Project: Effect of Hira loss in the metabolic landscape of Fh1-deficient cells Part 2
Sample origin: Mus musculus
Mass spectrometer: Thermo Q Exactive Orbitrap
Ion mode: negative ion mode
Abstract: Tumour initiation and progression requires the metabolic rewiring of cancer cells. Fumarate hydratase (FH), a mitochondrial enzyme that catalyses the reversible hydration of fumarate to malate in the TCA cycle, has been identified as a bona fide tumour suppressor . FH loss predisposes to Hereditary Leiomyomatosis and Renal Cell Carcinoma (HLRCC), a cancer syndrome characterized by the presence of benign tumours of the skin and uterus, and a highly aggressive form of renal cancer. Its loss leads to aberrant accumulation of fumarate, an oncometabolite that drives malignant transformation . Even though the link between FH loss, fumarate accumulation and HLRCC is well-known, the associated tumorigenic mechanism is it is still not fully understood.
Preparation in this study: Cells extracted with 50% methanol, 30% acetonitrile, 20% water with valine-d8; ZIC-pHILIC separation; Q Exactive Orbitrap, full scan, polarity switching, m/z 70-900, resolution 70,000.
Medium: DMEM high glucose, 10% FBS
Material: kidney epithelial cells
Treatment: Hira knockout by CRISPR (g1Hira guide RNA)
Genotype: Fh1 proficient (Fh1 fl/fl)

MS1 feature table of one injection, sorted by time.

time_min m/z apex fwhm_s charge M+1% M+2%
11.09 122.985 2.0e5 5 - - -
11.09 269.076 1.0e5 5 - - -
11.09 215.056 9.1e4 12 - - -
11.09 203.067 8.1e4 7 - - -
11.09 150.056 7.5e4 7 - - -
11.09 226.109 6.8e4 7 - - -
11.11 175.025 2.8e5 9 - - -
11.11 796.228 2.7e5 6 - - -
11.11 132.030 2.3e5 4 - - -
11.11 185.057 1.5e5 9 - - -
11.11 204.051 1.2e5 7 - - -
11.11 246.017 1.1e5 5 - - -
11.11 511.124 1.1e5 5 - - -
11.11 189.077 9.6e4 14 - - -
11.11 141.067 8.0e4 6 - - -
11.13 489.143 9.5e5 20 1 20 -
11.13 73.030 8.7e5 12 - - -
11.13 329.112 8.3e5 9 1 14 -
11.13 174.088 6.3e5 10 - - -
11.13 131.083 4.6e5 9 - - -
11.13 430.160 3.2e5 7 - - -
11.13 95.962 3.1e5 4 - - -
11.13 243.062 2.7e5 7 - - -
11.13 351.094 1.5e5 5 - - -
11.13 659.232 1.5e5 5 - - -
11.13 534.160 1.1e5 4 - - -
11.13 185.093 1.1e5 5 - - -
11.13 109.041 1.0e5 9 - - -
11.13 262.070 8.6e4 6 - - -
11.13 227.072 7.4e4 14 - - -
11.15 260.089 8.2e4 26 - - -
11.17 74.025 3.4e5 6 - - -
11.17 695.244 2.9e5 7 - - -
11.17 672.210 2.0e5 10 - - -
11.17 512.178 7.7e4 5 - - -
11.17 357.155 7.1e4 6 - - -
11.20 115.040 5.5e5 35 - - -
11.20 487.182 2.3e5 9 - - -
11.20 855.276 1.7e5 11 - - -
11.20 793.261 1.1e5 4 - - -
11.20 878.311 1.0e5 6 - - -
11.22 731.258 5.2e5 7 1 24 -
11.22 200.069 4.7e5 11 - - -
11.22 154.027 4.0e5 15 - - -
11.22 218.035 2.9e5 14 - - -
11.22 349.121 2.3e5 31 - - -
11.22 166.027 2.1e5 12 - - -
11.22 155.983 1.0e5 10 - - -
11.24 365.125 9.4e5 10 1 12 -
11.24 242.080 8.5e5 11 1 4 11
11.24 80.965 3.9e5 239 - - -
11.24 229.059 2.8e5 14 - - -
11.24 132.045 2.7e5 5 - - -
11.24 138.980 2.2e5 15 - - -
11.24 98.974 2.0e5 14 - - -
11.24 239.060 1.8e5 69 - - -
11.24 225.065 1.6e5 9 - - -
11.24 610.191 1.3e5 9 - - -
11.24 220.033 1.1e5 11 - - -
11.24 167.035 1.1e5 17 - - -
11.24 183.056 9.8e4 14 - - -
11.26 681.230 6.0e5 11 1 24 -
11.26 160.061 3.5e5 9 - - -
11.26 74.025 2.8e5 6 - - -
11.26 864.297 2.7e5 11 1 40 -
11.26 71.014 1.5e5 17 - - -
11.26 411.131 1.3e5 7 - - -
11.26 245.056 1.2e5 10 - - -
11.26 337.094 1.1e5 9 - - -
11.28 382.551 3.1e5 11 2 37 -
11.28 766.109 2.6e5 12 - - -
11.28 180.067 8.6e4 40 - - -
11.28 182.052 7.9e4 14 - - -
11.28 254.698 7.9e4 9 - - -
11.28 329.031 7.7e4 8 - - -
11.30 73.030 8.4e5 13 - - -
11.30 631.201 6.0e5 8 1 17 -
11.30 814.267 5.2e5 8 1 28 -
11.30 133.027 4.2e5 11 - - -
11.30 154.012 2.5e5 10 - - -
11.30 265.068 2.4e5 8 - - -
11.30 291.084 1.3e5 9 - - -
11.30 343.118 1.2e5 6 - - -
11.30 498.163 8.0e4 7 - - -
11.30 622.180 7.5e4 11 - - -
11.32 287.050 3.8e5 11 - - -
11.32 474.147 3.1e5 15 1 16 -
11.32 448.134 1.7e5 9 - - -
11.32 657.213 1.3e5 8 - - -
11.32 213.017 1.1e5 8 - - -
11.32 272.054 8.6e4 6 - - -
11.32 264.161 7.2e4 39 - - -
11.34 805.249 1.4e5 12 1 38 -
11.34 423.031 1.1e5 10 - - -
11.34 96.973 1.1e5 17 - - -
11.34 840.279 9.7e4 9 - - -
11.34 709.252 7.7e4 10 - - -
11.34 169.046 7.0e4 14 - - -
11.36 132.017 1.5e5 14 - - -
11.36 653.183 1.2e5 9 - - -
11.38 273.038 3.4e5 9 - - -
11.38 337.079 2.0e5 20 - - -
11.38 343.091 1.7e5 9 - - -
11.38 520.145 1.5e5 15 - - -
11.38 159.030 1.1e5 8 - - -
11.38 97.030 1.0e5 16 - - -
11.38 703.212 9.1e4 10 - - -
11.38 244.171 7.5e4 25 - - -
11.38 166.040 7.4e4 41 - - -
11.38 196.073 6.8e4 8 - - -
11.40 102.064 4.8e5 33 - - -
11.40 341.109 4.7e5 26 1 18 -
11.40 143.035 1.7e5 48 - - -
11.40 169.066 8.8e4 54 - - -
11.42 243.099 8.8e5 10 1 13 -
11.42 524.176 1.9e5 20 - - -
11.42 707.242 1.2e5 11 - - -
11.45 334.126 2.2e5 10 - - -
11.45 173.082 8.3e4 48 - - -
11.47 134.047 8.2e5 6 - - -
11.47 694.192 8.7e4 11 - - -
11.47 463.102 7.8e4 15 - - -
11.49 84.009 6.8e5 14 - - -
11.49 217.083 6.1e5 9 1 9 -
11.49 449.108 2.0e5 15 - - -
11.49 180.952 1.3e5 18 - - -
11.49 283.105 1.1e5 13 - - -
11.49 149.044 9.4e4 61 - - -
11.49 296.038 8.7e4 11 - - -
11.49 576.213 8.4e4 14 - - -
11.49 426.163 7.9e4 10 - - -
11.49 240.144 7.5e4 26 - - -
11.51 74.025 2.3e5 55 - - -
11.51 511.125 1.4e5 24 - - -
11.53 98.025 7.6e5 7 - - -
11.53 247.094 6.6e5 10 1 12 -
11.55 173.010 1.5e5 19 - - -
11.55 397.130 9.1e4 14 - - -
11.55 219.167 8.9e4 10 - - -
11.55 106.041 8.4e4 9 - - -
11.55 202.036 7.9e4 8 - - -
11.55 248.078 7.6e4 7 - - -
11.57 269.089 5.8e5 11 1 12 -
11.57 85.030 5.2e5 54 - - -
11.57 219.164 1.1e5 68 - - -
11.57 148.044 1.1e5 18 - - -
11.57 144.975 7.1e4 20 - - -
11.59 112.041 6.8e5 15 1 5 -
11.59 190.018 4.3e5 11 - - -
11.59 363.099 2.9e5 11 1 13 -
11.59 224.023 1.5e5 8 - - -
11.59 90.971 1.3e5 56 - - -
11.59 76.970 9.6e4 31 - - -
11.59 141.056 8.2e4 33 - - -
11.59 317.114 7.0e4 13 - - -
11.61 185.057 4.4e5 9 1 9 -
11.61 280.104 3.2e5 10 1 15 -
11.61 487.100 1.4e5 9 - - -
11.61 156.030 1.2e5 11 - - -
11.61 166.023 1.0e5 20 - - -
11.61 452.118 9.7e4 6 - - -
11.61 94.993 9.0e4 51 - - -
11.61 288.084 8.8e4 9 - - -
11.61 283.098 7.1e4 18 - - -
11.61 386.134 7.0e4 8 - - -
11.63 343.020 4.5e5 6 - - -
11.63 375.081 3.1e5 6 - - -
11.63 354.073 2.8e5 11 - - -
11.63 304.044 2.2e5 8 - - -
11.63 382.095 1.6e5 11 - - -
11.63 111.009 1.2e5 53 - - -
11.63 362.032 1.2e5 5 - - -
11.63 225.049 9.8e4 9 - - -
11.63 376.055 8.3e4 6 - - -
11.63 409.139 8.0e4 8 - - -
11.63 661.157 7.0e4 9 - - -
11.65 346.056 5.3e5 21 - - -
11.65 478.091 5.1e5 9 1 15 -
11.65 192.988 2.2e5 9 - - -
11.65 354.994 1.3e5 6 - - -
11.65 157.014 1.3e5 8 - - -
11.65 500.073 9.4e4 10 - - -
11.65 356.993 9.0e4 9 - - -
11.68 87.009 8.4e5 13 - - -
11.68 352.997 2.2e5 8 - - -
11.68 219.186 1.1e5 33 - - -
11.68 200.174 8.1e4 29 - - -
11.70 122.025 2.4e5 13 - - -
11.70 169.123 1.1e5 50 - - -
11.70 173.045 8.9e4 35 - - -
11.72 103.999 5.3e5 108 - - -
11.72 248.984 3.1e5 14 - - -
11.72 166.015 2.8e5 10 - - -
11.72 167.997 1.5e5 9 - - -
11.72 373.052 1.3e5 6 - - -
11.72 135.030 8.0e4 25 - - -
11.72 212.963 7.4e4 11 - - -
11.74 194.906 2.4e5 11 - - -
11.74 113.025 2.3e5 15 - - -
11.74 238.128 2.1e5 33 - - -
11.74 156.067 1.3e5 46 - - -
11.74 446.105 1.0e5 5 - - -
11.74 189.077 9.3e4 23 - - -
11.74 216.088 8.0e4 9 - - -
11.74 243.088 7.9e4 20 - - -
11.74 170.028 7.9e4 21 - - -
11.74 199.098 7.8e4 40 - - -
11.74 131.046 7.6e4 5 - - -
11.74 331.072 7.6e4 15 - - -
11.76 417.188 7.5e5 9 1 21 -
11.76 154.062 7.4e5 8 - - -
11.76 102.056 7.3e5 11 - - -
11.76 253.050 7.2e5 8 - - -
11.76 351.070 6.9e5 9 1 11 -
11.76 325.126 5.0e5 6 - - -
11.76 104.035 4.5e5 9 - - -
11.76 362.123 3.7e5 9 - - -
11.76 188.093 3.1e5 9 - - -
11.76 239.017 3.0e5 8 - - -
11.76 164.035 2.1e5 18 - - -
11.76 298.115 1.8e5 8 - - -
11.76 564.168 1.7e5 9 - - -
11.76 80.917 1.7e5 9 - - -
11.76 309.076 1.6e5 9 - - -
11.76 558.065 1.6e5 11 - - -
11.76 168.050 1.4e5 51 - - -
11.76 219.036 1.3e5 10 - - -
11.76 244.119 1.3e5 9 - - -
11.76 127.051 1.2e5 14 - - -
11.76 134.034 1.1e5 6 - - -
11.76 228.049 1.1e5 6 - - -
11.76 361.008 1.1e5 6 - - -
11.76 113.036 1.0e5 31 - - -
11.76 539.147 9.8e4 8 - - -
11.76 573.211 9.7e4 9 - - -
11.76 525.219 9.3e4 5 - - -
11.76 310.130 9.0e4 8 - - -
11.76 226.109 8.5e4 8 - - -
11.76 460.168 8.1e4 5 - - -
11.76 725.253 8.1e4 5 - - -
11.76 517.165 7.7e4 10 - - -
11.76 347.059 7.4e4 21 - - -
11.76 245.103 7.1e4 10 - - -
11.78 328.059 9.3e5 7 1 13 -
11.78 242.052 8.8e5 8 1 6 -
11.78 88.040 7.7e5 33 - - -
11.78 193.035 7.3e5 9 - - -
11.78 283.030 6.0e5 7 - - -
11.78 239.077 3.9e5 9 - - -
11.78 229.012 3.7e5 9 - - -
11.78 225.062 3.5e5 9 - - -
11.78 157.051 3.1e5 35 - - -
11.78 390.145 3.0e5 7 - - -
11.78 125.024 2.9e5 10 - - -
11.78 299.015 2.9e5 10 - - -
11.78 547.170 2.8e5 6 - - -
11.78 284.099 2.8e5 8 - - -
11.78 171.041 2.8e5 9 - - -
11.78 124.007 2.5e5 7 - - -
11.78 245.028 2.3e5 9 - - -
11.78 241.031 2.0e5 7 - - -
11.78 308.059 2.0e5 10 - - -
11.78 381.102 1.9e5 6 - - -
11.78 306.095 1.7e5 11 - - -
11.78 141.019 1.7e5 7 - - -
11.78 306.059 1.7e5 13 - - -
11.78 321.088 1.7e5 11 - - -
11.78 304.061 1.6e5 30 - - -
11.78 465.198 1.6e5 6 - - -
11.78 219.049 1.5e5 9 - - -
11.78 159.030 1.4e5 7 - - -
11.78 350.041 1.4e5 8 - - -
11.78 221.012 1.2e5 6 - - -
11.78 282.034 1.1e5 5 - - -
11.78 744.232 1.1e5 5 - - -
11.78 174.077 1.0e5 5 - - -
11.78 265.148 9.9e4 11 - - -
11.78 473.240 9.9e4 6 - - -
11.78 206.047 9.7e4 19 - - -
11.78 186.041 9.4e4 5 - - -
11.78 187.061 9.2e4 29 - - -
11.78 479.078 8.9e4 5 - - -
11.78 386.182 7.6e4 8 - - -
11.78 205.072 7.6e4 6 - - -
11.78 95.014 7.6e4 10 - - -
11.78 205.052 7.4e4 5 - - -
11.78 368.156 7.0e4 5 - - -
11.80 129.019 9.6e5 5 - - -
11.80 366.109 8.1e5 6 - - -
11.80 260.980 7.0e5 10 - - -
11.80 258.982 6.6e5 10 - - -
11.80 99.009 4.0e5 10 - - -
11.80 263.038 3.5e5 7 - - -
11.80 103.040 2.4e5 56 - - -
11.80 78.919 1.9e5 13 - - -
11.80 95.976 1.5e5 10 - - -
11.80 329.125 1.5e5 30 - - -
11.80 204.051 1.4e5 6 - - -
11.80 222.122 1.4e5 20 - - -
11.80 191.129 1.3e5 35 - - -
11.80 246.017 1.3e5 6 - - -
11.80 177.041 1.2e5 14 - - -
11.80 304.115 1.1e5 9 - - -
11.80 189.052 1.1e5 10 - - -
11.80 235.014 1.0e5 9 - - -
11.80 170.082 9.6e4 15 - - -
11.80 199.134 9.5e4 54 - - -
11.80 374.157 9.3e4 9 - - -
11.82 260.089 5.0e5 6 - - -
11.82 300.049 4.3e5 19 - - -
11.82 278.981 3.6e5 9 - - -
11.82 219.103 2.9e5 28 - - -
11.82 183.974 2.8e5 8 - - -
11.82 139.007 2.4e5 14 - - -
11.82 394.068 1.5e5 5 - - -
11.82 371.037 1.3e5 5 - - -
11.82 404.054 1.3e5 16 - - -
11.82 163.025 1.2e5 8 - - -
11.82 326.125 1.1e5 5 - - -
11.82 337.056 9.9e4 5 - - -
11.82 172.993 8.8e4 11 - - -
11.84 96.960 7.9e5 4 - - -
11.84 628.057 7.0e5 6 1 14 -
11.84 84.009 6.9e5 26 - - -
11.84 174.947 6.0e5 6 - - -
11.84 412.074 6.0e5 6 - - -
11.84 201.017 4.6e5 6 - - -
11.84 228.957 4.2e5 6 - - -
11.84 259.023 4.0e5 8 - - -
11.84 133.014 3.5e5 9 - - -
11.84 335.079 3.2e5 5 - - -
11.84 407.123 2.7e5 5 - - -
11.84 493.028 2.4e5 5 - - -
11.84 373.000 1.7e5 5 - - -
11.84 172.025 1.6e5 43 - - -
11.84 96.966 1.5e5 5 - - -
11.84 324.946 1.4e5 6 - - -
11.84 247.967 1.3e5 5 - - -
11.84 155.071 1.2e5 41 - - -
11.84 135.082 1.1e5 56 - - -
11.84 403.075 1.1e5 8 - - -
11.84 98.974 1.0e5 8 - - -
11.84 196.895 9.7e4 4 - - -
11.84 789.141 9.5e4 13 - - -
11.84 248.965 8.6e4 5 - - -
11.84 124.040 7.4e4 51 - - -
11.86 398.956 6.8e5 4 - - -
11.86 115.040 5.8e5 77 - - -
11.86 268.916 5.6e5 6 - - -
11.86 357.000 4.9e5 5 - - -
11.86 266.968 4.5e5 5 - - -
11.86 421.117 2.8e5 14 - - -
11.86 317.028 2.7e5 6 - - -
11.86 371.015 2.2e5 5 - - -
11.86 363.034 2.1e5 5 - - -
11.86 393.095 1.9e5 11 - - -
11.86 248.957 1.8e5 5 - - -
11.86 308.006 1.4e5 11 - - -
11.86 288.006 1.4e5 11 - - -
11.86 214.071 1.2e5 75 - - -
11.86 365.049 1.1e5 8 - - -
11.86 402.009 1.0e5 5 - - -
11.86 219.185 9.2e4 19 - - -
11.86 154.975 9.2e4 4 - - -
11.86 416.967 8.5e4 5 - - -
11.86 434.056 8.2e4 5 - - -
11.86 187.098 8.2e4 23 - - -
11.89 380.027 6.3e5 8 - - -
11.89 517.113 3.9e5 13 - - -
11.89 145.014 2.9e5 8 - - -
11.89 604.131 1.8e5 9 - - -
11.89 266.958 1.8e5 5 - - -
11.89 776.074 1.0e5 4 - - -
11.89 108.022 8.0e4 14 - - -
11.91 443.047 5.0e5 10 - - -
11.91 654.084 3.3e5 10 1 19 -
11.91 103.004 2.1e5 11 - - -
11.91 632.152 1.8e5 10 - - -
11.91 289.995 1.8e5 8 - - -
11.91 211.026 1.8e5 9 - - -
11.91 176.936 1.2e5 11 - - -
11.91 401.016 9.5e4 10 - - -
11.91 728.150 8.4e4 7 - - -
11.91 198.992 8.1e4 25 - - -
11.91 183.103 8.0e4 11 - - -
11.91 815.167 7.6e4 6 - - -
11.91 194.082 7.4e4 24 - - -
11.91 676.064 7.3e4 9 - - -
11.93 817.112 6.6e5 9 1 34 12
11.93 843.138 4.0e5 8 1 23 -
11.93 120.981 3.4e5 10 - - -
11.93 865.120 1.9e5 8 - - -
11.93 151.522 1.5e5 9 - - -
11.93 519.042 1.3e5 11 - - -
11.93 684.053 1.2e5 9 - - -
11.93 130.062 1.2e5 8 - - -
11.93 501.031 8.8e4 5 - - -
11.93 730.078 7.7e4 6 - - -
11.93 102.970 7.5e4 8 - - -
11.95 109.041 2.0e5 6 - - -
